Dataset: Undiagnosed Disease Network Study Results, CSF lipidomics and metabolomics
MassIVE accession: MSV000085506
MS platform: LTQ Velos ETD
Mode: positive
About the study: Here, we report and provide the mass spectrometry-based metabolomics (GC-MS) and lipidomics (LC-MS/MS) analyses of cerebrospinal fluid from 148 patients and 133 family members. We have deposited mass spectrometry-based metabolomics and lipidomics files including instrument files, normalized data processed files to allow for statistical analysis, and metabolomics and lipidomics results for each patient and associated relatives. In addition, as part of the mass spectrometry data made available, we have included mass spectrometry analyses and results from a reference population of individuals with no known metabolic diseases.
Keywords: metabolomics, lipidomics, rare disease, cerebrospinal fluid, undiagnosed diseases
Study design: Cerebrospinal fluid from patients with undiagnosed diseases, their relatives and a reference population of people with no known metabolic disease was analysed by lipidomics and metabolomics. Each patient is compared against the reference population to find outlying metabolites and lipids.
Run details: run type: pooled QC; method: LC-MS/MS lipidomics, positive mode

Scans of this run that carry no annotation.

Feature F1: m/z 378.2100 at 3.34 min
97.1022 ... 17%
99.0835 ... 19%
123.1228 ... 19%
301.1239 ... 22%
318.1841 ... 21%
320.2397 ... 17%
343.1895 ... 28%
346.3163 ... 66%
360.2733 ... 100%
361.1774 ... 58%

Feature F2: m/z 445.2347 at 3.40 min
253.1693 ... 5%
313.1353 ... 6%
357.1020 ... 7%
385.0634 ... 11%
387.2346 ... 9%
413.2661 ... 5%
427.2630 ... 33%
428.3026 ... 100%
429.1032 ... 15%
445.2293 ... 44%

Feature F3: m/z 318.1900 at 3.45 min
97.0690 ... 13%
99.0298 ... 19%
157.0854 ... 28%
169.0807 ... 11%
243.0807 ... 12%
258.2451 ... 8%
283.1147 ... 8%
290.1796 ... 6%
300.2038 ... 43%
301.1257 ... 100%

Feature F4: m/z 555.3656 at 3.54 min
216.1234 ... 14%
298.1706 ... 80%
341.2434 ... 18%
423.3174 ... 100%
435.2570 ... 10%
495.1740 ... 10%
497.2970 ... 10%
499.1414 ... 8%
513.5153 ... 7%
537.2310 ... 11%

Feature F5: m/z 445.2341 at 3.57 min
271.2200 ... 4%
313.1944 ... 4%
357.2646 ... 4%
385.1640 ... 6%
387.2326 ... 4%
409.2182 ... 4%
426.3659 ... 5%
427.2974 ... 43%
428.3021 ... 100%
429.1422 ... 14%

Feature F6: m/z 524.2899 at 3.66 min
444.3607 ... 100%
447.2975 ... 2%
452.9893 ... 4%
464.1175 ... 4%
465.2168 ... 3%
466.3062 ... 4%
506.1496 ... 7%
507.0396 ... 23%
515.9081 ... 33%
518.4740 ... 2%

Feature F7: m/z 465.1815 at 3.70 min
331.1819 ... 4%
369.2419 ... 1%
377.1376 ... 3%
387.2501 ... 63%
408.3183 ... 3%
409.1642 ... 41%
433.2004 ... 100%
434.0410 ... 1%
447.2847 ... 2%

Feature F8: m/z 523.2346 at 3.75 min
393.1323 ... 2%
409.3182 ... 2%
435.2278 ... 2%
463.2332 ... 8%
465.1927 ... 24%
479.1704 ... 2%
505.3264 ... 11%
506.2249 ... 6%
514.2072 ... 2%
523.2311 ... 100%

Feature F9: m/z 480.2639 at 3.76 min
179.0477 ... 14%
180.0423 ... 14%
181.0261 ... 14%
313.1211 ... 23%
369.1843 ... 75%
399.2014 ... 10%
400.2040 ... 14%
407.1030 ... 32%
424.1300 ... 55%
463.1667 ... 100%

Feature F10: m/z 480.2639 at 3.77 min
400.3839 ... 13%
408.8215 ... 5%
422.3017 ... 4%
424.2483 ... 15%
425.1085 ... 9%
462.5030 ... 19%
463.2075 ... 100%
464.1740 ... 5%
471.8203 ... 21%
472.4792 ... 5%

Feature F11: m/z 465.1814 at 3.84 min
331.1231 ... 4%
377.1023 ... 3%
387.1881 ... 67%
387.8576 ... 1%
408.3160 ... 3%
409.1427 ... 36%
433.1329 ... 100%
433.8762 ... 3%
447.3110 ... 1%
465.1793 ... 6%

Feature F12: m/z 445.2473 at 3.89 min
255.1543 ... 4%
307.2459 ... 4%
313.2316 ... 7%
357.1373 ... 4%
385.2758 ... 11%
387.3001 ... 8%
409.4424 ... 4%
427.2854 ... 69%
428.3214 ... 100%
429.1659 ... 21%

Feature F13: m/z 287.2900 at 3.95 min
104.0504 ... 9%
128.0511 ... 12%
147.0783 ... 100%
179.1856 ... 5%
201.1143 ... 4%
202.1687 ... 4%
217.1523 ... 5%
227.1889 ... 4%
245.1445 ... 5%
269.1666 ... 24%

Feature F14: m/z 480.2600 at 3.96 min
133.0861 ... 5%
179.0479 ... 4%
180.0425 ... 7%
195.0427 ... 8%
283.1103 ... 4%
313.1197 ... 10%
369.1837 ... 41%
407.1032 ... 30%
424.1302 ... 64%
463.1663 ... 100%

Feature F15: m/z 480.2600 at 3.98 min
369.2406 ... 2%
400.2951 ... 22%
408.6894 ... 2%
424.1946 ... 21%
425.1441 ... 5%
461.2365 ... 2%
462.4073 ... 8%
463.2089 ... 100%
464.2500 ... 5%
471.9818 ... 25%

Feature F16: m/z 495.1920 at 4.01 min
195.0588 ... 2%
313.0963 ... 1%
329.1076 ... 2%
369.1735 ... 12%
385.1482 ... 6%
439.1381 ... 100%
440.1177 ... 2%
463.1523 ... 4%
477.3507 ... 2%

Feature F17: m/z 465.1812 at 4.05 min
331.1591 ... 4%
369.1978 ... 1%
377.0818 ... 2%
387.1956 ... 65%
387.8468 ... 1%
408.4762 ... 4%
409.1577 ... 39%
433.1265 ... 100%
433.7444 ... 2%

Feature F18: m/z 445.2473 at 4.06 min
255.2738 ... 2%
271.1687 ... 2%
313.1834 ... 3%
384.1118 ... 2%
401.0754 ... 3%
403.2725 ... 2%
409.1920 ... 4%
427.3100 ... 69%
428.2914 ... 100%
429.1430 ... 9%

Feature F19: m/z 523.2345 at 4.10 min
435.4205 ... 3%
437.1726 ... 4%
463.1477 ... 12%
464.4341 ... 4%
465.1807 ... 100%
465.9691 ... 3%
505.2342 ... 14%
506.3135 ... 13%
517.3592 ... 6%
523.2355 ... 73%

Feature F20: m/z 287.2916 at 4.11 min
104.1117 ... 2%
128.0939 ... 2%
147.1140 ... 17%
269.2256 ... 2%
287.2951 ... 100%

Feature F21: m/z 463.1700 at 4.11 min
147.1176 ... 1%
177.0316 ... 1%
275.0091 ... 13%
351.0406 ... 19%
407.1036 ... 100%
463.1665 ... 34%

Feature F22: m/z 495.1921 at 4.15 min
195.0189 ... 2%
313.1410 ... 2%
329.1010 ... 2%
369.1861 ... 13%
383.0511 ... 1%
385.1713 ... 4%
439.1173 ... 100%
439.8055 ... 2%
463.1186 ... 3%
477.2790 ... 1%

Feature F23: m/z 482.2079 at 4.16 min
422.2577 ... 4%
423.1022 ... 4%
425.0919 ... 7%
426.0977 ... 5%
439.9956 ... 21%
463.3379 ... 5%
464.3426 ... 23%
465.2111 ... 100%
472.7735 ... 4%
473.5126 ... 7%

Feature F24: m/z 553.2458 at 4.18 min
423.3577 ... 4%
465.2679 ... 6%
466.3197 ... 3%
480.9488 ... 3%
493.3701 ... 8%
495.1878 ... 100%
535.1420 ... 14%
536.1860 ... 3%
544.2877 ... 3%
545.0939 ... 5%

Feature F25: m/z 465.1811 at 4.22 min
331.1526 ... 4%
377.1315 ... 2%
387.2382 ... 63%
409.1057 ... 55%
409.7475 ... 2%
433.1378 ... 100%
433.7894 ... 3%

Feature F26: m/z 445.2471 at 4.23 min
125.1321 ... 16%
313.1779 ... 20%
341.2078 ... 21%
385.2532 ... 30%
399.2914 ... 19%
409.4877 ... 16%
410.2638 ... 19%
427.2515 ... 100%
428.3641 ... 63%
429.2116 ... 49%

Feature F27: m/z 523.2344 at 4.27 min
419.2082 ... 2%
423.1287 ... 3%
445.7083 ... 3%
449.2998 ... 2%
463.2698 ... 11%
465.1923 ... 100%
481.1885 ... 4%
491.2186 ... 3%
504.6530 ... 4%
505.4102 ... 12%

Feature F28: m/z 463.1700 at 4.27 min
147.1176 ... 1%
177.0318 ... 1%
275.0091 ... 13%
351.0407 ... 21%
375.0774 ... 1%
407.1037 ... 100%
463.1666 ... 30%

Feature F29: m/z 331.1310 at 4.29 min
83.0714 ... 11%
101.0886 ... 5%
175.0130 ... 69%
181.0319 ... 6%
227.0447 ... 8%
231.0735 ... 44%
271.2219 ... 3%
275.0823 ... 100%
301.2305 ... 3%
313.1753 ... 13%

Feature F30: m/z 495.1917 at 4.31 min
194.9906 ... 2%
313.1326 ... 2%
329.1097 ... 3%
369.1816 ... 13%
383.1130 ... 1%
385.1666 ... 10%
439.0981 ... 100%
439.8329 ... 2%
463.1619 ... 7%
495.1963 ... 43%
